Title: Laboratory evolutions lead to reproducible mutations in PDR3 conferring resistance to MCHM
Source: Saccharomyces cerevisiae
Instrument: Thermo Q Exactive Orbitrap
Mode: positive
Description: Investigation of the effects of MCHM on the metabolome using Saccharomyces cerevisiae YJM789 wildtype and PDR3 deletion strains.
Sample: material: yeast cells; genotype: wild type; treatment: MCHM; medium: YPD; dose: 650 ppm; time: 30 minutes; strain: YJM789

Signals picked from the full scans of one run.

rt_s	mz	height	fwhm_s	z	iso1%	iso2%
176	175.090	1.7e6	5	-	-	-
176	138.495	1.4e6	23	-	-	-
176	266.628	1.0e6	4	-	-	-
176	205.017	6.8e5	13	-	-	-
176	275.974	5.9e5	23	-	-	-
176	512.247	5.8e5	6	-	-	-
176	411.505	5.1e5	3	-	-	-
176	345.165	4.7e5	4	-	-	-
176	180.022	4.6e5	11	-	-	-
176	185.964	3.6e5	11	-	-	-
176	206.477	3.5e5	9	-	-	-
176	431.189	3.4e5	3	-	-	-
176	415.705	3.3e5	6	-	-	-
176	181.606	3.0e5	6	-	-	-
176	349.172	2.7e5	7	-	-	-
176	110.028	2.7e5	8	-	-	-
176	131.032	1.8e5	8	-	-	-
176	334.872	1.8e5	15	-	-	-
176	142.961	1.7e5	10	-	-	-
177	234.957	2.0e6	24	-	-	-
177	110.016	1.9e6	7	-	-	-
177	383.696	1.5e6	5	2	41	-
177	404.670	8.4e5	5	-	-	-
177	279.648	6.9e5	4	-	-	-
177	683.821	5.6e5	3	-	-	-
177	213.983	4.7e5	23	-	-	-
177	256.159	4.6e5	4	-	-	-
177	335.157	4.3e5	4	-	-	-
177	308.159	3.7e5	6	-	-	-
177	124.040	1.7e5	10	-	-	-
177	173.996	1.3e5	7	-	-	-
178	99.014	1.7e6	10	-	-	-
178	558.750	1.7e6	4	2	53	-
178	718.825	1.6e6	4	2	77	-
178	329.164	1.2e6	3	-	-	-
178	327.142	1.1e6	4	-	-	-
178	497.525	1.0e6	4	3	56	-
178	378.188	9.5e5	3	-	-	-
178	373.396	8.9e5	3	-	-	-
178	504.250	8.9e5	4	2	58	-
